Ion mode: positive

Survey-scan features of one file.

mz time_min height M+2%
408.360 16.23 7.3e1 -
502.419 16.23 6.3e1 -
669.564 16.23 5.8e1 -
452.403 16.24 1.0e2 -
575.528 16.24 8.8e1 -
593.584 16.24 8.5e1 -
662.641 16.24 7.8e1 -
644.612 16.24 6.6e1 -
511.389 16.24 5.3e1 -
556.584 16.24 4.0e1 -
508.479 16.24 1.2e2 -
616.468 16.24 9.6e1 -
380.327 16.24 9.5e1 -
659.536 16.24 9.1e1 -
511.502 16.24 8.0e1 -
621.598 16.24 7.6e1 -
433.355 16.24 6.9e1 -
457.351 16.24 6.2e1 -
349.291 16.24 4.7e1 -
539.435 16.24 4.0e1 -
395.342 16.24 3.8e1 -
561.505 16.25 1.0e2 -
377.304 16.25 7.9e1 -
471.370 16.25 6.9e1 -
617.568 16.25 6.6e1 -
291.250 16.25 6.0e1 -
676.675 16.25 5.9e1 -
217.108 16.25 5.4e1 -
444.357 16.25 4.4e1 -
438.382 16.26 1.3e2 -
615.514 16.26 1.2e2 -
335.282 16.26 1.1e2 -
495.462 16.26 9.9e1 -
517.436 16.26 9.2e1 -
478.426 16.26 8.7e1 -
660.649 16.26 6.5e1 -
397.339 16.26 5.9e1 -
790.590 16.26 5.2e1 -
704.713 16.26 5.1e1 -
610.194 16.26 4.9e1 -
407.341 16.26 4.5e1 -
532.475 16.27 1.0e2 -
567.559 16.27 9.6e1 -
439.392 16.27 8.0e1 -
597.516 16.27 7.6e1 -
470.458 16.27 5.6e1 -
182.963 16.27 4.9e1 -
715.587 16.27 4.8e1 -
605.564 16.28 1.1e2 -
632.599 16.28 1.0e2 -
491.423 16.28 9.9e1 -
450.398 16.28 9.1e1 -
648.635 16.28 9.1e1 -
461.377 16.28 8.7e1 -
539.533 16.28 8.5e1 -
547.493 16.28 8.4e1 -
382.338 16.28 4.6e1 -
697.566 16.28 3.8e1 -
366.318 16.29 1.1e2 -
379.302 16.29 1.1e2 -
519.453 16.29 1.1e2 -
509.469 16.29 9.3e1 -
437.373 16.29 9.2e1 -
558.496 16.29 8.9e1 -
504.444 16.29 8.7e1 -
467.429 16.29 7.3e1 -
462.396 16.29 7.2e1 -
555.453 16.29 6.7e1 -
354.292 16.29 5.9e1 -
555.561 16.29 5.0e1 -
420.354 16.29 4.9e1 -
758.598 16.29 4.5e1 -
467.347 16.29 4.2e1 -
215.125 16.29 3.8e1 -
424.369 16.29 1.3e2 -
527.431 16.29 1.2e2 -
642.215 16.29 1.1e2 -
499.396 16.29 8.8e1 -
475.388 16.29 8.3e1 -
103.957 16.29 4.7e1 -
711.603 16.29 4.7e1 -
412.384 16.29 4.3e1 -
507.457 16.30 1.1e2 -
459.353 16.30 9.7e1 -
584.484 16.30 9.4e1 -
394.345 16.30 7.7e1 -
569.477 16.30 6.6e1 -
434.368 16.30 6.0e1 -
630.486 16.30 5.5e1 -
577.390 16.30 3.9e1 -
534.501 16.31 1.2e2 -
463.401 16.31 8.6e1 -
589.538 16.31 8.3e1 -
676.646 16.31 7.2e1 -
408.357 16.31 7.0e1 -
462.401 16.31 6.8e1 -
674.640 16.31 6.6e1 -
368.311 16.31 5.7e1 -
622.623 16.32 1.1e2 -
582.589 16.32 8.7e1 -
448.374 16.32 6.5e1 -
322.290 16.32 4.3e1 -
740.642 16.32 4.0e1 -
512.411 16.33 1.2e2 -
702.557 16.33 1.2e2 -
479.428 16.33 8.2e1 -
569.465 16.33 8.1e1 -
541.443 16.33 8.1e1 -
501.406 16.33 7.2e1 -
365.286 16.33 5.1e1 -
516.450 16.33 5.0e1 -
615.505 16.34 1.2e2 -
480.429 16.34 1.0e2 -
513.414 16.34 1.0e2 -
540.443 16.34 8.2e1 -
684.585 16.34 8.0e1 -
660.637 16.34 6.9e1 -
664.661 16.34 6.8e1 -
659.512 16.34 6.7e1 -
407.333 16.34 4.9e1 -
458.362 16.34 4.1e1 -
579.560 16.35 9.7e1 -
443.337 16.35 9.3e1 -
503.428 16.35 8.6e1 -
595.585 16.35 8.4e1 -
577.540 16.35 8.2e1 -
630.593 16.35 7.6e1 -
352.307 16.35 4.9e1 -
679.449 16.35 4.8e1 -
485.385 16.35 1.3e2 -
493.435 16.35 9.2e1 -
408.363 16.35 8.6e1 -
671.270 16.35 5.4e1 -
349.292 16.35 4.9e1 -
582.476 16.35 4.8e1 -
512.418 16.36 1.3e2 -
587.492 16.36 1.1e2 -
511.493 16.36 8.2e1 -
448.383 16.36 6.9e1 -
622.284 16.36 5.6e1 -
621.286 16.36 5.5e1 -
610.181 16.36 4.5e1 -
834.626 16.36 4.1e1 -
935.719 16.36 3.8e1 -
673.288 16.36 3.7e1 -
639.284 16.37 1.1e2 -
452.405 16.37 1.1e2 -
624.634 16.37 8.3e1 -
969.679 16.37 7.3e1 -
964.718 16.37 7.2e1 -
419.343 16.37 5.5e1 -
690.680 16.37 5.0e1 -
704.685 16.37 4.7e1 -
686.665 16.37 4.1e1 -
494.462 16.38 1.1e2 -
519.451 16.38 9.6e1 -
525.510 16.38 9.5e1 -
613.524 16.38 8.5e1 -
703.558 16.38 7.4e1 -
617.574 16.38 6.0e1 -
631.593 16.38 5.1e1 -
102.093 16.38 5.0e1 -
707.503 16.38 4.9e1 -
941.624 16.38 4.3e1 -
925.651 16.39 1.1e2 -
588.546 16.39 1.1e2 -
557.465 16.39 9.9e1 -
616.464 16.39 9.5e1 -
585.488 16.39 8.9e1 -
650.642 16.39 8.9e1 -
422.371 16.39 8.6e1 -
518.459 16.39 8.1e1 -
469.365 16.39 7.3e1 -
569.478 16.39 6.6e1 -
397.344 16.39 5.9e1 -
934.712 16.39 5.3e1 -
582.485 16.39 4.8e1 -
574.527 16.40 1.3e2 -
920.695 16.40 1.2e2 -
466.428 16.40 1.1e2 -
605.568 16.40 1.0e2 -
477.412 16.40 9.1e1 -
449.384 16.40 8.8e1 -
544.470 16.40 8.4e1 -
568.457 16.40 5.1e1 -
500.407 16.40 5.1e1 -
926.621 16.40 1.1e2 -
520.479 16.40 1.1e2 -
685.539 16.40 1.0e2 -
450.399 16.40 9.7e1 -
505.436 16.40 9.0e1 -
567.567 16.40 7.9e1 -
921.688 16.40 7.7e1 -
439.389 16.40 7.7e1 -
539.526 16.40 7.6e1 -
397.334 16.40 6.4e1 -
434.372 16.40 5.3e1 -
645.614 16.40 4.4e1 -
729.606 16.40 4.4e1 -
636.634 16.41 9.8e1 -
447.360 16.41 9.7e1 -
512.511 16.41 9.4e1 -
391.288 16.41 9.0e1 -
584.484 16.41 9.0e1 -
425.372 16.41 8.9e1 -
464.417 16.41 8.9e1 -
461.380 16.41 8.8e1 -
625.530 16.41 7.5e1 -
462.399 16.41 6.8e1 -
742.617 16.41 5.2e1 -
663.466 16.41 5.2e1 -
471.365 16.41 4.9e1 -
381.326 16.41 4.8e1 -
403.301 16.41 4.5e1 -
143.962 16.41 4.2e1 -
588.539 16.42 1.2e2 -
628.539 16.42 1.1e2 -
455.388 16.42 1.1e2 -
521.473 16.42 1.0e2 -
582.588 16.42 1.0e2 -
553.544 16.42 8.9e1 -
686.538 16.42 8.6e1 -
519.460 16.42 8.3e1 -
492.442 16.42 7.9e1 -
469.438 16.42 7.3e1 -
726.641 16.42 5.5e1 -
472.375 16.42 4.1e1 -
600.504 16.43 1.3e2 -
499.402 16.43 1.0e2 -
508.480 16.43 1.0e2 -
433.347 16.43 6.7e1 -
641.533 16.43 6.7e1 -
484.494 16.43 5.2e1 -
406.342 16.43 4.3e1 -
632.602 16.44 9.8e1 -
451.397 16.44 9.7e1 -
877.678 16.44 9.0e1 -
838.601 16.44 7.9e1 -
674.647 16.44 6.8e1 -
655.539 16.44 5.9e1 -
402.291 16.44 5.2e1 -
704.688 16.44 4.4e1 -
522.495 16.45 1.3e2 -
630.584 16.45 9.5e1 -
575.524 16.45 9.3e1 -
503.426 16.45 9.2e1 -
435.364 16.45 8.9e1 -
507.464 16.45 8.5e1 -
437.374 16.45 8.4e1 -
495.449 16.45 7.6e1 -
574.414 16.45 5.6e1 -
407.330 16.45 5.1e1 -
713.598 16.45 4.4e1 -
384.352 16.45 4.2e1 -
616.579 16.46 1.1e2 -
523.489 16.46 1.1e2 -
509.470 16.46 1.0e2 -
636.625 16.46 9.8e1 -
467.426 16.46 8.3e1 -
526.528 16.46 7.8e1 -
846.659 16.46 7.6e1 -
516.441 16.46 6.3e1 -
382.338 16.46 4.1e1 -
601.510 16.46 9.9e1 -
478.424 16.46 9.4e1 -
561.502 16.46 9.1e1 -
585.478 16.46 8.2e1 -
568.467 16.46 7.8e1 -
429.314 16.46 7.6e1 -
853.574 16.46 6.2e1 -
498.501 16.46 6.0e1 -
555.570 16.46 4.5e1 -
366.319 16.47 1.0e2 -
479.425 16.47 1.0e2 -
493.441 16.47 9.4e1 -
802.625 16.47 9.0e1 -
411.358 16.47 8.6e1 -
728.610 16.47 7.3e1 -
809.546 16.47 6.7e1 -
847.647 16.47 4.2e1 -
508.475 16.48 1.2e2 -
542.434 16.48 1.2e2 -
452.403 16.48 1.2e2 -
575.509 16.48 1.1e2 -
513.416 16.48 9.4e1 -
662.641 16.48 8.2e1 -
415.302 16.48 7.8e1 -
426.396 16.48 6.2e1 -
389.288 16.48 4.9e1 -
427.390 16.48 4.8e1 -
380.321 16.49 8.9e1 -
593.578 16.49 8.6e1 -
600.549 16.49 6.9e1 -
393.322 16.49 6.7e1 -
751.528 16.49 6.6e1 -
516.435 16.49 6.6e1 -
669.568 16.49 5.7e1 -
693.644 16.49 4.4e1 -
643.546 16.50 9.4e1 -
367.309 16.50 7.8e1 -
676.655 16.50 7.6e1 -
692.674 16.50 7.6e1 -
699.585 16.50 6.8e1 -
460.375 16.50 5.8e1 -
355.294 16.50 5.3e1 -
412.392 16.50 4.7e1 -
586.481 16.51 1.2e2 -
532.473 16.51 9.8e1 -
533.470 16.51 9.5e1 -
611.515 16.51 9.2e1 -
559.484 16.51 9.2e1 -
758.600 16.51 8.2e1 -
515.425 16.51 7.6e1 -
504.449 16.51 7.5e1 -
716.562 16.51 5.9e1 -
469.430 16.51 5.3e1 -
353.293 16.51 4.1e1 -
566.564 16.51 1.3e2 -
423.357 16.51 1.2e2 -
612.530 16.51 1.1e2 -
517.438 16.51 9.0e1 -
499.403 16.51 7.5e1 -
539.522 16.51 7.2e1 -
354.292 16.51 6.3e1 -
688.656 16.51 4.9e1 -
711.614 16.51 4.4e1 -
369.309 16.51 3.8e1 -
602.548 16.52 1.3e2 -
551.512 16.52 1.2e2 -
531.437 16.52 1.2e2 -
618.589 16.52 1.1e2 -
565.538 16.52 1.1e2 -
465.408 16.52 1.1e2 -
455.381 16.52 9.6e1 -
610.610 16.52 8.9e1 -
596.599 16.52 8.5e1 -
648.628 16.52 8.0e1 -
765.522 16.52 7.0e1 -
102.085 16.52 6.5e1 -
652.663 16.52 5.1e1 -
606.591 16.53 1.3e2 -
529.430 16.53 1.3e2 -
608.603 16.53 1.2e2 -
603.529 16.53 1.1e2 -
616.570 16.53 9.7e1 -
505.442 16.53 9.6e1 -
453.404 16.53 8.2e1 -
581.577 16.53 7.6e1 -
526.535 16.53 7.5e1 -
394.339 16.53 6.9e1 -
630.487 16.53 6.8e1 -
662.649 16.53 6.4e1 -
498.500 16.53 6.0e1 -
409.358 16.53 5.4e1 -
406.350 16.53 4.2e1 -
702.694 16.53 4.0e1 -
589.506 16.54 1.1e2 -
507.457 16.54 1.1e2 -
684.574 16.54 9.6e1 -
595.594 16.54 7.1e1 -
678.669 16.54 6.1e1 -
433.351 16.54 6.1e1 -
474.386 16.54 5.9e1 -
511.390 16.54 5.5e1 -
677.465 16.54 5.4e1 -
284.299 16.54 3.7e1 -
506.465 16.55 8.0e1 -
673.579 16.55 7.3e1 -
476.418 16.55 6.2e1 -
760.586 16.55 5.0e1 -
382.339 16.55 4.7e1 -
431.329 16.55 4.3e1 -
684.592 16.56 8.9e1 -
553.547 16.56 7.4e1 -
415.306 16.56 7.0e1 -
619.464 16.56 6.6e1 -
471.356 16.56 5.6e1 -
420.353 16.56 5.4e1 -
834.625 16.56 5.2e1 -
493.435 16.57 1.1e2 -
543.443 16.57 1.1e2 -
616.480 16.57 1.1e2 -
563.513 16.57 1.1e2 -
466.422 16.57 9.9e1 -
462.393 16.57 7.4e1 -
313.235 16.57 6.7e1 -
662.496 16.57 5.7e1 -
325.331 16.57 3.8e1 -
359.234 16.57 3.7e1 -
601.509 16.57 1.2e2 -
491.427 16.57 1.0e2 -
521.475 16.57 9.6e1 -
473.364 16.57 8.7e1 -
451.389 16.57 8.6e1 -
639.525 16.57 7.1e1 -
512.515 16.57 6.5e1 -
713.575 16.57 6.2e1 -
402.292 16.57 5.4e1 -
460.379 16.57 4.6e1 -
336.292 16.57 4.5e1 -
